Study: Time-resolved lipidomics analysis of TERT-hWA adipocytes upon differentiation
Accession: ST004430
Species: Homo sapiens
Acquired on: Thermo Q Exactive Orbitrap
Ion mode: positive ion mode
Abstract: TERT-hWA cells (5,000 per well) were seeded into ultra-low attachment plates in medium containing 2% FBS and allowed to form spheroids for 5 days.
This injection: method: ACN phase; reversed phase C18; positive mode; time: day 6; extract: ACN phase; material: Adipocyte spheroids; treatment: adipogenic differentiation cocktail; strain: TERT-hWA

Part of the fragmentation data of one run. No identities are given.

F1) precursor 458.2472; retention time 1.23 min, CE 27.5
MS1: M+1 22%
```text
m=80.9485 i=3979
m=97.0081 i=2053
m=164.9210 i=2123
m=216.9230 i=1617
m=222.8792 i=2878
m=224.8764 i=2391
m=282.8354 i=2407
m=301.0649 i=1981
m=357.1274 i=10000
m=417.1854 i=1643
```

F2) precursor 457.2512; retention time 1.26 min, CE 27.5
```text
m=78.0612 i=1537
m=78.9988 i=1678
m=80.9485 i=5239
m=95.0813 i=1734
m=97.0056 i=3137
m=97.0086 i=3959
m=122.0551 i=1713
m=300.0694 i=2664
m=356.1304 i=10000
m=416.1922 i=2075
```

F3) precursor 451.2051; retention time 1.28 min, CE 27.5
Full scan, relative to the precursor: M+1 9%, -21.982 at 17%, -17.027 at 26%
```text
m=80.9486 i=2603
m=82.9454 i=675
m=97.0081 i=957
m=141.1186 i=467
m=198.8628 i=659
m=206.2644 i=463
m=331.1306 i=889
m=395.1028 i=544
m=409.1758 i=1305
m=410.1793 i=10000
```

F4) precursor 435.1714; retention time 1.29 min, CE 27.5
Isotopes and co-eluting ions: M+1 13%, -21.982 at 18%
```text
m=80.9485 i=933
m=89.0605 i=868
m=97.0059 i=807
m=97.0090 i=855
m=164.9205 i=826
m=306.8509 i=889
m=333.1354 i=2032
m=334.1391 i=3032
m=390.2023 i=1550
m=435.1722 i=10000
```

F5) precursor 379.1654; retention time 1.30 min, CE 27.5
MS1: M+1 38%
```text
m=80.9485 i=1388
m=89.0603 i=1509
m=97.0071 i=1492
m=164.9210 i=914
m=185.0812 i=829
m=223.1199 i=746
m=299.3588 i=706
m=311.1277 i=913
m=351.1705 i=2384
m=379.1658 i=10000
```

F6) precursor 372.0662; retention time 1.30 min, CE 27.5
```text
m=57.0312 i=3057
m=80.9485 i=8696
m=82.9459 i=3694
m=97.0073 i=10000
m=98.9847 i=9185
m=104.8566 i=3086
m=165.9998 i=3572
m=174.9921 i=3362
m=327.0782 i=9126
m=335.7266 i=3677
```

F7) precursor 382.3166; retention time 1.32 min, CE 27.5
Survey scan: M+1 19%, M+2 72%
```text
m=55.9150 i=1068
m=67.9375 i=1198
m=80.9485 i=10000
m=82.9455 i=1637
m=97.0065 i=3591
m=103.0758 i=8652
m=164.9210 i=3411
m=198.8611 i=1008
m=275.0640 i=1093
m=349.4195 i=1069
```

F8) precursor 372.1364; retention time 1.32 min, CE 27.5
```text
m=80.9485 i=10000
m=82.9456 i=2952
m=90.9773 i=4673
m=97.0075 i=6675
m=98.9847 i=5576
m=174.9927 i=2703
m=196.8655 i=3042
m=198.8626 i=3379
m=327.0777 i=6846
m=346.1397 i=2549
```

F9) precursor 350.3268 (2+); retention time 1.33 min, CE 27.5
```text
m=57.0708 i=1631
m=65.7260 i=3770
m=65.7280 i=10000
m=80.9486 i=2668
m=89.0603 i=4380
m=97.0072 i=4788
m=151.0967 i=8726
m=164.9209 i=7017
m=222.8796 i=1903
m=224.8765 i=3030
```

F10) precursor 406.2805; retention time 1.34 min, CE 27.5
```text
m=66.0619 i=3350
m=66.0638 i=9907
m=80.9486 i=3069
m=82.9455 i=2788
m=97.0057 i=2222
m=97.0089 i=2498
m=164.9207 i=10000
m=185.0811 i=2979
m=222.8793 i=8457
m=333.1343 i=5977
```

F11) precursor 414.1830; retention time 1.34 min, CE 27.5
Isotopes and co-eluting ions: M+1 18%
```text
m=80.9485 i=8605
m=82.9457 i=7595
m=90.9775 i=4135
m=97.0067 i=8496
m=180.8946 i=7892
m=220.9345 i=5405
m=313.1209 i=5491
m=324.6676 i=3605
m=327.0778 i=10000
m=385.0956 i=5561
```

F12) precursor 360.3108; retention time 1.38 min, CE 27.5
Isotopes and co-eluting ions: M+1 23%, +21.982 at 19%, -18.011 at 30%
```text
m=80.9486 i=3348
m=96.9223 i=3380
m=97.0079 i=5901
m=98.9195 i=3930
m=135.1172 i=3522
m=164.9210 i=10000
m=172.9561 i=2096
m=191.1796 i=2220
m=224.8759 i=5152
m=247.1108 i=2208
```

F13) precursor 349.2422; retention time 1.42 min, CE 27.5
```text
m=80.9486 i=837
m=82.9455 i=2083
m=90.0579 i=643
m=90.9773 i=1327
m=96.9226 i=815
m=97.0077 i=2162
m=164.9209 i=10000
m=222.8794 i=4475
m=266.2049 i=638
m=303.0530 i=683
```

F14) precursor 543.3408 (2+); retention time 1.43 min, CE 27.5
```text
m=87.0448 i=646
m=89.0604 i=2430
m=97.0081 i=992
m=104.1076 i=845
m=105.0704 i=10000
m=121.0653 i=522
m=133.0863 i=2101
m=164.9210 i=880
m=184.0739 i=1201
m=225.1279 i=743
```

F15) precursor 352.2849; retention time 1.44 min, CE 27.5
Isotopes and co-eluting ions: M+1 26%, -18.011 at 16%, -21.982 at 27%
```text
m=74.0971 i=977
m=80.9486 i=10000
m=89.0604 i=1389
m=90.9773 i=6743
m=97.0073 i=1937
m=148.9360 i=982
m=158.9643 i=3799
m=164.9209 i=3030
m=195.1233 i=942
m=221.8808 i=783
```

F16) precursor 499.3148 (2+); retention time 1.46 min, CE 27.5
```text
m=87.0447 i=1012
m=89.0604 i=2491
m=90.9773 i=2423
m=97.0077 i=1432
m=105.0704 i=10000
m=133.0863 i=2441
m=158.9644 i=1991
m=164.9209 i=809
m=177.1126 i=732
m=226.9521 i=3040
```

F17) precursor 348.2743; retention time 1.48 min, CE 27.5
```text
m=65.9840 i=6670
m=80.9485 i=874
m=82.9456 i=1403
m=96.9224 i=853
m=97.0078 i=2059
m=164.9208 i=10000
m=176.2224 i=560
m=222.8794 i=3330
m=247.9362 i=588
m=335.1168 i=551
```

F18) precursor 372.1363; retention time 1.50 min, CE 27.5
```text
m=80.9486 i=4670
m=90.9773 i=10000
m=97.0057 i=5562
m=97.0087 i=4397
m=98.9847 i=9326
m=174.9921 i=3752
m=222.2067 i=3281
m=249.1459 i=2566
m=327.0776 i=3215
m=327.6636 i=3123
```

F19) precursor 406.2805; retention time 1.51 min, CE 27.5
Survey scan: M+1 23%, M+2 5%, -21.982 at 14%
```text
m=65.9968 i=5293
m=65.9988 i=10000
m=80.9485 i=4150
m=82.9455 i=4043
m=90.9773 i=2141
m=96.9224 i=1776
m=97.0084 i=3455
m=164.9207 i=9731
m=185.0812 i=4072
m=222.8795 i=8228
```

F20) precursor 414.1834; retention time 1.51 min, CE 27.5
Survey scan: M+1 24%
```text
m=66.0624 i=10000
m=66.0644 i=2073
m=80.9486 i=3364
m=82.9457 i=2487
m=90.9773 i=4485
m=97.0061 i=1727
m=102.1283 i=1211
m=164.9208 i=2301
m=180.8950 i=1956
m=327.0783 i=2976
```

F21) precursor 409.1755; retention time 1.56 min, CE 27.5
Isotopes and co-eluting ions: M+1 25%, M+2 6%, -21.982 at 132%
```text
m=80.9486 i=369
m=82.9456 i=322
m=90.9775 i=455
m=97.0083 i=923
m=164.9208 i=1497
m=222.8795 i=989
m=224.8753 i=567
m=251.0481 i=317
m=282.8357 i=299
m=409.1758 i=10000
```

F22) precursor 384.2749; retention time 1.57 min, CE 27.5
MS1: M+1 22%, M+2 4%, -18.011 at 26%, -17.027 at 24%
```text
m=65.9007 i=4080
m=65.9026 i=10000
m=80.9486 i=3149
m=97.0088 i=2935
m=103.0759 i=2434
m=164.9208 i=3828
m=195.1385 i=2583
m=237.1126 i=6924
m=283.1540 i=1376
m=293.1753 i=2419
```

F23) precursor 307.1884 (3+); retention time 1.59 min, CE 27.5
```text
m=66.4012 i=852
m=66.4032 i=599
m=97.0080 i=492
m=164.9208 i=10000
m=180.8948 i=546
m=220.1785 i=357
m=307.1884 i=5425
```

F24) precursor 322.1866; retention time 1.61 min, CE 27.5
```text
m=57.9916 i=3176
m=80.9484 i=6685
m=97.0081 i=10000
m=102.9737 i=3794
m=145.9169 i=3335
m=157.0501 i=4534
m=187.0971 i=8896
m=227.8609 i=3198
```

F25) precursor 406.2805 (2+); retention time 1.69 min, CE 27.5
```text
m=66.0615 i=1593
m=66.0629 i=10000
m=82.9455 i=1605
m=83.0281 i=978
m=97.0060 i=2520
m=164.9207 i=5601
m=185.0813 i=2932
m=222.8798 i=4905
m=280.8376 i=1639
m=307.3386 i=1032
```

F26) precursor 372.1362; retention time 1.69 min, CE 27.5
```text
m=60.0816 i=3418
m=65.9967 i=6660
m=65.9986 i=10000
m=80.9485 i=2123
m=90.9772 i=5098
m=97.0079 i=5542
m=98.9847 i=3877
m=174.9928 i=3108
m=326.2163 i=6611
m=327.0789 i=4390
```

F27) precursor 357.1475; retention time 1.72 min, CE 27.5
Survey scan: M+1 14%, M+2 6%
```text
m=80.9485 i=676
m=90.9773 i=3252
m=97.0055 i=563
m=97.0082 i=781
m=164.9207 i=535
m=175.0165 i=501
m=220.9352 i=2795
m=249.8442 i=476
m=291.1365 i=562
m=357.1477 i=10000
```

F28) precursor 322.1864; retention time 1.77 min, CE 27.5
```text
m=80.9485 i=4680
m=89.0602 i=3237
m=97.0072 i=10000
m=180.1182 i=3135
m=180.8948 i=4644
m=187.0969 i=8027
m=204.8884 i=3008
m=208.1334 i=6089
m=301.2656 i=2881
m=319.3120 i=2854
```

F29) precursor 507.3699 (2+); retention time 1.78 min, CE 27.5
```text
m=80.0551 i=1034
m=85.1018 i=1063
m=87.0447 i=1342
m=89.0603 i=10000
m=97.0080 i=1664
m=133.0862 i=8428
m=177.1123 i=3562
m=199.1256 i=1348
m=221.1388 i=1934
m=306.8533 i=1091
```

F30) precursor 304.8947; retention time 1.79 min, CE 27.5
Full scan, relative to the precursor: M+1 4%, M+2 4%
```text
m=60.0231 i=323
m=80.9484 i=324
m=90.9773 i=10000
m=97.0057 i=657
m=97.0090 i=647
m=168.9665 i=360
m=193.1225 i=391
```
